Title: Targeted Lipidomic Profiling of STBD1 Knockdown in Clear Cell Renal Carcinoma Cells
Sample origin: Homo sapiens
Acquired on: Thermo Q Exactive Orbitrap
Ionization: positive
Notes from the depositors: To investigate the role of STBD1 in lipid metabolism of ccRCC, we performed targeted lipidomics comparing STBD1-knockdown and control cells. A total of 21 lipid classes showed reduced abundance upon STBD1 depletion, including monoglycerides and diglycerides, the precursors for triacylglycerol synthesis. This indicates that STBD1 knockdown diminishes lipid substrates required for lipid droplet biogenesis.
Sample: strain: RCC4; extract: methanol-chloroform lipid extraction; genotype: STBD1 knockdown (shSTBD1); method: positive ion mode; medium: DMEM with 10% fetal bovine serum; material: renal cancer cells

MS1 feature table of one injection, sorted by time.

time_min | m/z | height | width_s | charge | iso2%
4.85 | 453.2291 | 3.9e5 | 73 | 1 | -
4.85 | 679.3637 | 3.9e5 | 13 | - | -
4.85 | 439.2135 | 2.7e5 | 70 | 1 | -
4.85 | 407.3856 | 2.3e5 | 8 | 1 | -
4.85 | 352.1084 | 1.8e5 | 71 | - | -
4.85 | 984.7307 | 6.9e4 | 20 | 2 | -
4.85 | 338.0926 | 6.0e4 | 78 | - | -
4.85 | 217.1044 | 4.9e4 | 10 | - | -
4.85 | 738.4255 | 4.8e4 | 10 | - | -
4.85 | 261.1308 | 4.6e4 | 11 | - | -
4.85 | 860.6676 | 4.6e4 | 11 | 1 | -
4.85 | 491.4574 | 4.3e4 | 10 | - | -
4.85 | 663.5012 | 3.8e4 | 25 | - | -
4.85 | 440.4465 | 3.7e4 | 11 | - | -
4.85 | 291.1939 | 2.7e4 | 13 | - | -
4.85 | 399.3085 | 2.5e4 | 16 | - | -
4.85 | 474.3793 | 2.5e4 | 10 | - | -
4.88 | 492.4608 | 2.3e4 | 11 | - | -
4.90 | 426.4670 | 7.2e4 | 13 | 1 | -
4.90 | 531.4499 | 3.1e4 | 10 | - | -
4.93 | 662.4987 | 9.2e4 | 25 | 3 | -
4.93 | 531.3715 | 3.4e4 | 12 | 1 | -
4.93 | 490.3451 | 2.5e4 | 10 | - | -
4.96 | 574.4391 | 4.8e5 | 12 | 1 | 8
4.96 | 560.4233 | 2.6e5 | 12 | 1 | 7
4.96 | 495.3002 | 2.5e5 | 12 | 1 | 6
4.96 | 518.3764 | 1.0e5 | 12 | 1 | -
4.96 | 517.3558 | 8.3e4 | 12 | 1 | -
4.96 | 532.3924 | 7.0e4 | 12 | 1 | -
4.96 | 511.2744 | 6.7e4 | 12 | 1 | -
4.96 | 504.3607 | 5.8e4 | 12 | 1 | -
4.96 | 546.4076 | 4.9e4 | 12 | 1 | -
4.96 | 816.6414 | 3.6e4 | 12 | 1 | -
5.04 | 772.6157 | 3.9e4 | 12 | 1 | -
5.07 | 451.4993 | 2.7e4 | 12 | 1 | -
5.10 | 368.4255 | 3.4e5 | 10 | 1 | 3
5.16 | 728.5897 | 4.5e4 | 10 | 1 | -
5.16 | 1013.7539 | 3.8e4 | 14 | 1 | -
5.16 | 340.3578 | 3.0e4 | 10 | 1 | -
5.16 | 422.3034 | 2.4e4 | 79 | - | -
5.18 | 326.3421 | 3.2e4 | 10 | - | -
5.21 | 681.8466 | 7.4e4 | 19 | 3 | -
5.24 | 684.5633 | 5.1e4 | 10 | 1 | -
5.24 | 1014.2548 | 4.4e4 | 19 | 2 | -
5.27 | 642.4378 | 4.7e4 | 10 | 1 | -
5.30 | 625.4112 | 3.8e4 | 8 | 1 | -
5.33 | 702.2177 | 3.7e4 | 10 | - | -
5.33 | 703.2159 | 2.8e4 | 10 | - | -
5.35 | 640.5370 | 6.2e4 | 8 | 1 | -
5.35 | 367.3187 | 6.0e4 | 10 | 1 | -
5.38 | 385.2740 | 2.2e5 | 17 | 1 | -
5.38 | 884.5451 | 9.9e4 | 18 | - | -
5.38 | 606.4506 | 5.8e4 | 13 | 1 | -
5.38 | 867.5182 | 5.7e4 | 18 | - | -
5.38 | 701.1938 | 5.5e4 | 15 | 3 | -
5.38 | 528.4996 | 3.4e4 | 10 | - | -
5.38 | 1042.7747 | 2.8e4 | 14 | 2 | -
5.44 | 596.5107 | 6.7e4 | 10 | 1 | -
5.44 | 911.4823 | 4.5e4 | 18 | 1 | 19
5.47 | 868.5215 | 2.7e4 | 17 | - | -
5.49 | 889.5004 | 6.0e4 | 18 | 1 | -
5.49 | 885.5486 | 5.6e4 | 20 | - | -
5.49 | 355.0700 | 3.5e4 | 12 | - | -
5.52 | 487.3341 | 1.7e5 | 8 | 1 | -
5.52 | 371.1015 | 1.0e5 | 10 | 1 | 16
5.52 | 588.4542 | 8.1e4 | 7 | 1 | -
5.52 | 849.5076 | 6.9e4 | 13 | 1 | 18
5.52 | 574.4390 | 3.5e4 | 7 | - | -
5.52 | 538.3873 | 3.1e4 | 10 | 1 | -
5.55 | 675.6768 | 4.0e5 | 6 | 1 | 11
5.55 | 679.4359 | 1.5e5 | 10 | 1 | 13
5.55 | 360.3238 | 1.2e5 | 8 | 1 | -
5.55 | 321.3153 | 1.1e5 | 6 | 1 | -
5.55 | 552.4842 | 8.8e4 | 8 | 1 | -
5.55 | 311.2581 | 4.4e4 | 15 | 1 | -
5.55 | 451.3763 | 3.8e4 | 6 | - | -
5.55 | 720.5407 | 3.8e4 | 12 | 3 | -
5.55 | 564.4031 | 3.3e4 | 8 | - | -
5.58 | 406.3293 | 2.9e5 | 167 | 1 | 5
5.58 | 288.9220 | 2.8e5 | 69 | - | -
5.58 | 220.9345 | 6.9e4 | 20 | - | -
5.58 | 422.2937 | 6.9e4 | 8 | - | -
5.58 | 216.9227 | 5.3e4 | 156 | - | -
5.58 | 488.3951 | 5.2e4 | 10 | 1 | -
5.58 | 340.3211 | 4.7e4 | 8 | - | -
5.58 | 701.4170 | 4.4e4 | 8 | - | -
5.58 | 419.3158 | 3.8e4 | 11 | - | -
5.58 | 432.3002 | 3.2e4 | 7 | - | -
5.58 | 295.9566 | 2.8e4 | 13 | - | -
5.58 | 492.8847 | 2.8e4 | 17 | - | -
5.60 | 586.4689 | 1.9e5 | 10 | 1 | -
5.60 | 798.5648 | 9.1e4 | 8 | 1 | -
5.60 | 774.5647 | 6.5e4 | 10 | 1 | -
5.60 | 816.5758 | 5.8e4 | 13 | 1 | -
5.60 | 278.8933 | 5.7e4 | 176 | - | -
5.60 | 838.5588 | 4.2e4 | 8 | 1 | -
5.60 | 824.5798 | 4.2e4 | 8 | 1 | -
5.60 | 350.8925 | 3.8e4 | 11 | - | -
5.60 | 772.5490 | 3.5e4 | 18 | 1 | -
5.60 | 801.5840 | 3.5e4 | 10 | - | -
